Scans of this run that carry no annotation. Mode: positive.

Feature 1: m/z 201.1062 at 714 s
```
89.028 [6]
90.038 [7]
91.053 [51]
92.048 [7]
94.040 [6]
95.039 [7]
101.035 [5]
102.037 [11]
103.053 [55]
104.058 [23]
105.067 [65]
106.056 [9]
107.044 [50]
108.053 [14]
113.035 [11]
115.055 [100]
116.049 [45]
117.056 [17]
118.041 [14]
119.044 [31]
120.044 [62]
121.060 [5]
122.081 [5]
123.081 [5]
130.057 [14]
131.058 [6]
132.045 [28]
133.061 [7]
142.052 [6]
143.058 [9]
144.059 [7]
146.064 [11]
158.099 [13]
159.062 [6]
160.078 [10]
162.082 [4]
```

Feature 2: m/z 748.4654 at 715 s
```
98.094 [1]
137.057 [1]
160.080 [1]
272.132 [1]
292.095 [1]
299.103 [1]
309.112 [1]
327.131 [1]
342.126 [1]
342.299 [1]
346.163 [1]
349.119 [1]
367.124 [1]
368.220 [1]
377.183 [1]
379.139 [1]
380.338 [1]
381.277 [1]
382.157 [1]
385.149 [1]
388.167 [1]
397.180 [1]
434.202 [1]
447.107 [1]
451.156 [1]
457.178 [1]
494.392 [1]
516.188 [1]
520.190 [1]
602.393 [2]
698.246 [1]
711.470 [1]
742.455 [1]
745.400 [1]
746.329 [1]
748.464 [100]
```

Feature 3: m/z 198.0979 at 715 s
```
91.041 [10]
93.065 [34]
95.080 [38]
96.949 [38]
97.059 [39]
99.040 [60]
100.036 [50]
101.036 [51]
103.050 [48]
107.067 [74]
109.068 [52]
112.024 [56]
113.025 [56]
115.052 [100]
117.050 [34]
120.045 [84]
123.065 [56]
126.036 [56]
126.130 [41]
128.066 [33]
132.071 [35]
184.092 [39]
```

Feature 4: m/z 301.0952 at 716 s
```
91.054 [10]
94.072 [5]
95.007 [8]
95.081 [8]
99.043 [5]
104.044 [8]
105.064 [14]
106.067 [6]
109.091 [12]
116.055 [7]
119.039 [5]
128.057 [12]
129.055 [7]
130.071 [17]
131.043 [5]
143.065 [6]
152.112 [7]
153.075 [5]
155.066 [6]
255.080 [19]
256.092 [17]
257.114 [5]
258.141 [5]
259.143 [7]
269.083 [7]
270.077 [6]
271.087 [17]
271.215 [6]
272.088 [18]
273.095 [10]
281.094 [7]
283.117 [8]
284.096 [45]
285.102 [100]
286.094 [13]
299.074 [13]
```

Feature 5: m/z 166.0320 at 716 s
```
99.014 [10]
103.047 [18]
105.067 [100]
106.074 [13]
109.094 [13]
120.072 [7]
122.089 [9]
126.053 [10]
148.025 [9]
150.109 [7]
166.028 [7]
```

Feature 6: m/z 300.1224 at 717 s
```
129.056 [1]
214.089 [1]
242.085 [1]
256.095 [2]
257.106 [2]
258.108 [1]
272.130 [1]
284.094 [2]
285.100 [13]
286.108 [2]
300.122 [100]
```

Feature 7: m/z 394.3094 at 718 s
```
96.072 [1]
98.093 [11]
106.063 [1]
109.104 [1]
110.086 [1]
117.065 [1]
119.075 [1]
125.118 [1]
126.125 [1]
148.107 [1]
150.132 [1]
263.119 [1]
281.116 [1]
282.127 [1]
307.140 [1]
322.213 [1]
325.280 [1]
336.255 [2]
337.279 [2]
340.305 [1]
350.279 [2]
351.288 [3]
364.248 [1]
366.309 [2]
376.193 [1]
376.314 [1]
377.198 [2]
378.288 [4]
379.284 [21]
380.294 [14]
381.302 [1]
391.186 [1]
392.189 [4]
394.310 [100]
```

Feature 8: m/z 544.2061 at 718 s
```
98.092 [16]
250.113 [6]
380.323 [4]
382.155 [40]
383.168 [8]
398.342 [100]
399.343 [30]
400.358 [4]
542.264 [4]
544.207 [57]
```

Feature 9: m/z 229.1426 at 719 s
```
94.064 [5]
95.056 [6]
106.057 [5]
107.051 [100]
108.052 [13]
121.075 [64]
122.083 [71]
123.090 [31]
```

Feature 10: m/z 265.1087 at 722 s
```
91.052 [6]
93.069 [6]
95.008 [55]
95.082 [30]
96.082 [5]
97.021 [11]
98.053 [4]
99.034 [4]
105.065 [7]
107.050 [6]
109.060 [6]
113.067 [7]
123.077 [7]
125.031 [100]
126.024 [10]
133.062 [6]
139.073 [6]
140.070 [5]
141.089 [46]
142.081 [7]
263.061 [4]
```

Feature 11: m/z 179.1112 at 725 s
```
90.969 [8]
91.051 [71]
92.060 [37]
93.055 [42]
94.060 [33]
96.005 [15]
102.028 [22]
103.052 [42]
105.096 [24]
109.009 [27]
109.075 [100]
111.053 [31]
116.937 [15]
121.058 [15]
122.087 [26]
126.851 [14]
131.060 [31]
132.040 [22]
132.933 [7]
135.088 [29]
136.112 [24]
163.152 [21]
```

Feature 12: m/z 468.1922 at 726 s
```
106.067 [10]
115.051 [17]
142.066 [100]
143.068 [12]
160.074 [39]
257.116 [7]
268.107 [15]
269.102 [19]
270.105 [7]
271.106 [12]
283.100 [6]
285.108 [14]
286.101 [9]
287.128 [9]
288.165 [7]
289.089 [6]
299.148 [8]
303.115 [26]
305.126 [38]
306.125 [18]
307.110 [9]
310.156 [6]
311.161 [5]
314.111 [8]
319.109 [8]
323.131 [11]
373.127 [6]
374.131 [7]
378.156 [55]
379.161 [12]
380.147 [10]
425.268 [6]
452.156 [5]
452.252 [12]
453.243 [5]
466.206 [23]
```

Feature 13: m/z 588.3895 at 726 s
```
98.093 [5]
104.104 [1]
105.068 [2]
144.075 [1]
269.122 [2]
281.143 [1]
284.126 [1]
295.136 [1]
296.137 [1]
299.133 [1]
304.137 [1]
307.098 [1]
313.140 [1]
318.116 [1]
320.139 [1]
321.175 [2]
338.135 [1]
340.090 [1]
355.148 [1]
358.120 [1]
359.156 [1]
398.342 [1]
405.147 [1]
444.215 [1]
450.175 [2]
461.174 [1]
478.177 [1]
541.201 [1]
553.223 [1]
556.264 [1]
569.297 [1]
570.175 [1]
572.250 [1]
573.246 [1]
585.240 [2]
588.388 [100]
```

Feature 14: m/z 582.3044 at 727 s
```
91.048 [5]
118.063 [5]
125.002 [10]
144.081 [7]
250.744 [5]
266.084 [8]
280.106 [7]
282.120 [5]
284.119 [5]
287.103 [5]
293.045 [4]
308.122 [9]
314.175 [5]
316.096 [5]
320.102 [6]
321.147 [6]
336.196 [6]
375.125 [5]
401.140 [8]
402.288 [5]
406.152 [6]
413.224 [5]
416.155 [5]
427.235 [5]
435.168 [5]
445.175 [5]
446.154 [4]
460.185 [7]
464.170 [7]
499.222 [5]
503.184 [6]
564.136 [6]
565.198 [7]
579.289 [5]
580.235 [12]
582.296 [100]
```

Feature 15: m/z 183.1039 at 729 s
```
91.051 [8]
95.077 [8]
99.050 [7]
101.020 [8]
103.049 [7]
105.067 [8]
107.077 [6]
108.060 [5]
109.098 [100]
110.105 [15]
111.041 [17]
113.056 [7]
115.054 [8]
125.061 [15]
126.062 [18]
137.092 [7]
154.070 [7]
183.104 [23]
```

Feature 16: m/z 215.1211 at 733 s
```
86.003 [28]
89.039 [19]
91.027 [11]
95.085 [39]
97.060 [50]
102.037 [7]
102.954 [7]
103.061 [52]
105.070 [98]
107.046 [53]
108.045 [29]
111.055 [67]
111.131 [18]
112.154 [15]
115.062 [85]
116.061 [63]
117.090 [10]
120.910 [17]
121.079 [100]
122.126 [33]
123.009 [15]
125.945 [16]
128.058 [54]
130.064 [24]
131.051 [33]
132.996 [6]
155.058 [78]
199.141 [22]
```

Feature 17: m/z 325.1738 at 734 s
```
92.046 [10]
104.059 [10]
105.063 [6]
106.067 [9]
107.084 [8]
109.093 [23]
113.035 [13]
125.124 [7]
128.050 [7]
130.069 [30]
132.084 [8]
142.078 [9]
144.048 [8]
147.066 [8]
153.127 [9]
158.065 [6]
160.074 [12]
262.197 [9]
264.134 [7]
265.101 [7]
267.116 [10]
274.059 [6]
281.140 [7]
284.109 [10]
290.183 [8]
291.103 [9]
295.152 [6]
295.240 [7]
297.162 [7]
298.144 [6]
299.228 [7]
305.142 [7]
307.124 [19]
308.124 [8]
323.156 [22]
325.173 [100]
```

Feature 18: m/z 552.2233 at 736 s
```
266.056 [38]
267.169 [39]
273.098 [49]
277.129 [35]
282.023 [45]
298.110 [39]
307.117 [44]
318.924 [46]
323.134 [42]
334.113 [43]
361.924 [35]
365.141 [43]
368.159 [38]
369.141 [45]
376.156 [36]
380.338 [49]
400.090 [44]
405.152 [49]
406.154 [43]
409.154 [38]
420.148 [100]
423.154 [49]
425.156 [36]
429.120 [38]
432.154 [45]
455.230 [37]
463.214 [37]
475.186 [96]
476.162 [37]
506.236 [37]
516.195 [50]
518.188 [38]
534.212 [72]
537.238 [50]
549.271 [47]
550.216 [87]
```

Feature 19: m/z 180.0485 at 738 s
```
90.965 [17]
91.053 [100]
91.966 [14]
92.055 [51]
93.056 [28]
94.063 [27]
95.049 [20]
95.995 [29]
97.005 [22]
98.999 [23]
102.057 [38]
103.039 [33]
104.057 [36]
105.059 [51]
107.056 [37]
109.007 [58]
111.053 [30]
114.961 [9]
117.065 [38]
118.054 [7]
119.049 [21]
121.065 [83]
123.020 [33]
124.050 [8]
132.054 [41]
134.952 [24]
136.124 [6]
137.012 [33]
138.082 [38]
147.077 [38]
154.061 [32]
164.018 [52]
164.140 [28]
165.021 [15]
```

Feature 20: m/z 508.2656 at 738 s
```
106.060 [13]
108.061 [5]
132.080 [3]
140.084 [3]
142.064 [5]
156.050 [4]
261.092 [4]
268.106 [4]
270.114 [8]
299.130 [5]
318.224 [5]
323.127 [5]
329.115 [4]
346.183 [4]
352.088 [3]
355.088 [6]
359.148 [4]
360.132 [4]
367.153 [4]
368.141 [6]
369.182 [4]
372.174 [4]
382.155 [4]
423.195 [4]
429.144 [6]
430.146 [3]
431.135 [4]
458.150 [3]
475.182 [5]
488.175 [10]
489.184 [9]
490.173 [11]
492.174 [7]
505.228 [5]
506.231 [14]
508.261 [100]
```

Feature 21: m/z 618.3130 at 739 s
```
98.056 [6]
114.080 [6]
121.022 [7]
269.096 [6]
270.102 [10]
284.161 [8]
295.059 [8]
298.135 [7]
301.152 [6]
303.100 [6]
316.184 [100]
317.188 [15]
319.195 [5]
321.160 [7]
343.117 [7]
345.144 [6]
364.154 [12]
367.135 [6]
370.126 [6]
372.169 [7]
408.167 [6]
415.245 [28]
416.170 [7]
418.182 [6]
429.164 [6]
478.189 [6]
482.196 [6]
507.224 [6]
542.263 [7]
590.307 [9]
591.322 [7]
604.261 [7]
615.226 [8]
616.288 [11]
616.408 [6]
618.311 [79]
```

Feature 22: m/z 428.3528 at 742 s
```
91.046 [1]
98.093 [11]
105.070 [2]
106.068 [3]
138.088 [1]
253.080 [1]
261.096 [1]
272.135 [1]
283.096 [1]
286.157 [2]
290.125 [1]
291.100 [1]
297.162 [2]
303.119 [1]
309.157 [1]
310.131 [1]
311.231 [3]
312.229 [2]
326.140 [1]
326.670 [1]
339.275 [1]
340.149 [1]
348.239 [1]
350.138 [1]
357.276 [1]
358.300 [1]
375.288 [1]
393.310 [2]
394.305 [1]
398.327 [2]
410.174 [1]
410.355 [2]
412.231 [2]
426.172 [2]
426.321 [6]
428.350 [100]
```

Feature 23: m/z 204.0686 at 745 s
```
76.098 [5]
89.032 [56]
103.051 [100]
104.049 [26]
105.067 [50]
107.076 [29]
108.986 [8]
111.061 [24]
113.053 [50]
114.053 [26]
115.056 [69]
116.965 [14]
117.056 [90]
119.110 [13]
127.055 [12]
127.131 [13]
128.059 [55]
128.172 [12]
129.063 [96]
130.062 [37]
131.100 [6]
134.059 [23]
139.184 [8]
140.040 [12]
141.054 [54]
142.063 [27]
147.081 [58]
154.068 [22]
155.058 [27]
156.099 [24]
157.080 [22]
159.098 [27]
184.081 [27]
```

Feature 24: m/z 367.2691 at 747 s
```
97.069 [18]
101.054 [18]
103.049 [24]
106.063 [19]
115.090 [19]
117.091 [46]
126.040 [20]
129.068 [34]
130.070 [43]
136.109 [18]
138.080 [17]
141.057 [18]
156.064 [35]
258.079 [18]
269.109 [33]
270.109 [19]
276.133 [19]
282.241 [19]
285.096 [25]
293.205 [21]
305.129 [20]
313.116 [19]
318.171 [18]
319.106 [22]
322.206 [22]
330.125 [18]
331.131 [46]
332.188 [24]
333.150 [33]
347.152 [48]
348.151 [30]
349.150 [100]
350.169 [89]
351.164 [19]
365.133 [50]
365.357 [22]
```

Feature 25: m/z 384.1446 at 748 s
```
105.071 [16]
107.069 [30]
117.091 [81]
118.064 [15]
119.086 [17]
124.073 [18]
134.068 [19]
138.083 [15]
249.142 [17]
253.116 [19]
261.089 [14]
266.106 [15]
269.101 [32]
273.146 [18]
282.110 [24]
283.118 [24]
284.096 [38]
286.098 [16]
294.115 [14]
303.147 [18]
309.218 [21]
310.105 [35]
318.182 [19]
320.176 [16]
322.151 [26]
326.150 [17]
328.114 [49]
330.105 [16]
340.136 [14]
344.106 [16]
365.067 [18]
365.202 [33]
366.180 [36]
367.264 [90]
369.134 [25]
382.259 [100]
```

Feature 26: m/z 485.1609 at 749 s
```
105.066 [15]
106.058 [12]
119.085 [8]
121.089 [11]
124.037 [7]
259.157 [9]
263.088 [11]
272.095 [10]
283.118 [8]
289.077 [7]
289.164 [15]
305.093 [28]
311.088 [7]
313.101 [9]
318.131 [11]
320.135 [9]
323.098 [100]
325.107 [9]
328.122 [12]
329.130 [7]
333.114 [10]
334.130 [11]
336.156 [10]
338.121 [10]
340.184 [9]
346.162 [17]
352.163 [9]
357.125 [9]
388.215 [7]
397.175 [29]
415.324 [8]
466.220 [12]
468.175 [21]
469.211 [17]
470.205 [11]
483.216 [21]
```

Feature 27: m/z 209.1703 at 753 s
```
91.052 [42]
93.053 [11]
94.062 [13]
95.056 [16]
96.071 [13]
103.055 [11]
104.047 [9]
105.056 [13]
106.064 [38]
107.065 [35]
108.078 [7]
111.087 [6]
114.090 [10]
115.057 [28]
117.058 [19]
119.060 [10]
120.074 [12]
121.074 [100]
122.081 [28]
123.091 [26]
124.069 [5]
132.076 [49]
133.081 [19]
134.098 [6]
135.030 [6]
135.094 [5]
145.079 [9]
147.092 [32]
148.101 [42]
149.104 [20]
151.078 [8]
162.869 [5]
165.131 [5]
167.132 [8]
168.120 [8]
191.163 [20]
```

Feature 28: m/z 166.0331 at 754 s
```
95.989 [7]
96.049 [5]
96.877 [5]
97.066 [8]
98.044 [9]
100.100 [8]
103.047 [9]
104.049 [14]
105.065 [100]
106.069 [9]
108.078 [11]
109.072 [10]
121.003 [25]
122.054 [11]
123.933 [4]
125.037 [13]
148.014 [6]
150.049 [9]
151.009 [12]
```

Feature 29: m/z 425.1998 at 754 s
```
95.084 [14]
98.100 [14]
106.068 [25]
107.077 [28]
112.048 [18]
115.049 [20]
122.054 [16]
142.067 [27]
144.099 [21]
254.093 [18]
265.127 [16]
267.126 [19]
269.106 [17]
271.129 [21]
272.120 [36]
273.136 [30]
276.115 [25]
277.140 [20]
283.116 [46]
285.140 [100]
286.141 [42]
291.154 [16]
294.124 [78]
296.130 [20]
300.116 [15]
322.138 [17]
357.282 [18]
359.137 [14]
381.292 [17]
391.162 [19]
397.194 [14]
405.144 [31]
406.185 [37]
408.183 [29]
409.224 [18]
423.209 [56]
```

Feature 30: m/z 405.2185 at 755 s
```
105.022 [14]
106.063 [32]
120.044 [13]
136.105 [13]
257.120 [14]
265.116 [22]
269.115 [16]
271.117 [42]
283.114 [31]
284.123 [14]
294.078 [13]
299.150 [20]
303.069 [13]
312.127 [13]
327.149 [100]
328.170 [20]
332.119 [25]
345.160 [96]
346.165 [33]
347.217 [13]
357.145 [21]
358.145 [13]
359.139 [20]
363.190 [15]
368.174 [16]
369.214 [28]
371.242 [21]
373.147 [15]
374.076 [13]
375.139 [21]
386.136 [19]
387.156 [30]
390.208 [21]
398.330 [20]
403.206 [20]
403.357 [17]
```

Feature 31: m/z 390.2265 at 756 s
```
91.055 [7]
97.061 [9]
104.050 [12]
105.065 [6]
106.064 [27]
118.063 [100]
119.071 [23]
125.062 [5]
130.074 [4]
132.077 [5]
248.120 [20]
249.122 [5]
267.114 [5]
288.143 [8]
298.143 [5]
306.099 [5]
308.131 [5]
313.115 [6]
327.155 [5]
355.104 [5]
361.139 [4]
370.155 [7]
371.207 [4]
372.157 [10]
373.161 [12]
374.163 [5]
388.176 [4]
```

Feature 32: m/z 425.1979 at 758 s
```
91.053 [21]
106.064 [35]
120.076 [17]
130.064 [29]
142.078 [18]
158.073 [17]
256.088 [17]
257.106 [20]
259.078 [20]
264.096 [20]
265.124 [16]
270.110 [48]
271.124 [35]
272.134 [34]
273.133 [35]
277.099 [30]
284.111 [21]
285.132 [69]
294.119 [49]
306.140 [24]
321.101 [17]
333.124 [17]
338.135 [16]
357.282 [27]
358.117 [21]
362.130 [17]
365.191 [18]
388.161 [17]
393.123 [21]
405.162 [24]
405.282 [19]
406.273 [17]
407.173 [33]
409.280 [20]
423.242 [18]
425.200 [100]
```

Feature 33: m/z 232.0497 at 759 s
```
89.041 [49]
91.046 [29]
95.038 [25]
95.087 [30]
97.012 [32]
98.932 [13]
102.045 [100]
103.049 [36]
106.059 [49]
107.047 [28]
108.039 [16]
109.006 [17]
110.054 [16]
111.112 [27]
116.069 [33]
117.063 [56]
118.063 [79]
118.129 [14]
119.069 [17]
120.006 [21]
122.078 [28]
124.039 [28]
128.054 [68]
129.043 [36]
132.100 [32]
133.082 [27]
140.051 [34]
141.057 [24]
147.050 [19]
158.058 [22]
159.066 [22]
159.133 [17]
172.015 [23]
172.124 [28]
173.029 [57]
230.068 [19]
```

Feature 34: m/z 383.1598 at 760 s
```
115.061 [5]
117.080 [27]
118.074 [7]
143.072 [6]
144.081 [100]
145.084 [10]
282.116 [5]
367.267 [23]
368.264 [5]
381.242 [9]
```

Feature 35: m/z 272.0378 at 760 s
```
91.056 [62]
93.064 [41]
99.080 [72]
100.114 [58]
103.041 [35]
105.066 [57]
106.059 [51]
107.062 [54]
108.077 [31]
109.073 [34]
118.071 [54]
121.094 [39]
122.068 [43]
124.060 [58]
126.077 [55]
132.079 [100]
136.039 [50]
141.059 [22]
152.123 [46]
158.068 [43]
160.115 [51]
166.206 [7]
187.107 [50]
207.760 [18]
253.094 [47]
255.135 [22]
256.215 [57]
259.054 [54]
270.105 [74]
```

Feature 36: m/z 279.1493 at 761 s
```
94.049 [11]
101.059 [10]
104.053 [13]
105.064 [16]
106.062 [17]
107.045 [12]
111.047 [8]
115.067 [14]
116.052 [11]
117.058 [9]
118.067 [21]
128.070 [12]
130.080 [10]
132.079 [31]
149.087 [11]
157.181 [7]
176.095 [11]
180.099 [19]
231.106 [9]
250.106 [11]
257.113 [9]
258.089 [19]
258.834 [8]
259.079 [55]
259.746 [8]
259.863 [9]
260.096 [53]
261.129 [41]
262.084 [100]
263.098 [15]
265.073 [14]
267.049 [13]
268.087 [23]
270.107 [12]
277.083 [18]
277.201 [14]
```

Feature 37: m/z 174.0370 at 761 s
```
95.053 [50]
102.044 [93]
103.050 [100]
108.998 [8]
114.025 [47]
115.051 [49]
116.891 [19]
130.027 [24]
131.038 [16]
134.025 [47]
134.105 [59]
144.082 [57]
159.062 [43]
```

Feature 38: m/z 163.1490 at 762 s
```
102.038 [5]
103.055 [16]
104.055 [6]
105.066 [100]
106.075 [14]
107.015 [5]
109.098 [7]
120.058 [5]
147.091 [6]
```

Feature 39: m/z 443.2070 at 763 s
```
115.055 [14]
130.067 [5]
142.065 [100]
143.069 [8]
160.076 [50]
285.134 [9]
286.131 [4]
294.127 [4]
296.130 [6]
```

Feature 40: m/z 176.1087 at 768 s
```
88.931 [8]
89.033 [18]
90.036 [23]
91.050 [15]
92.936 [5]
93.055 [14]
101.032 [7]
102.056 [11]
103.052 [18]
104.047 [35]
105.068 [21]
106.066 [53]
107.060 [12]
115.051 [90]
116.063 [10]
116.992 [6]
117.056 [100]
118.062 [58]
119.052 [7]
120.078 [33]
128.038 [8]
129.048 [16]
130.062 [20]
132.079 [83]
141.071 [10]
143.069 [13]
158.078 [10]
158.150 [9]
```

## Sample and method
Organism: Bacillus tequilensis
Mass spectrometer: micrOTOF-Q II
Study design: Marine bacteria isolated from Brazilian waters were grown in A1 liquid medium and extracted with ethyl acetate. The design compares different isolates against a medium-only control.
Preparation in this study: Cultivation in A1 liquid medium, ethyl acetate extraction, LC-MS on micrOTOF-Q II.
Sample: strain: BRB-191; medium: A1 liquid medium; method: micrOTOF-Q II; material: bacterial culture extract; extract: ethyl acetate
Project: Marine Bacteria from Sao / Brazil
Tags: Marine, Bacteria
Accession: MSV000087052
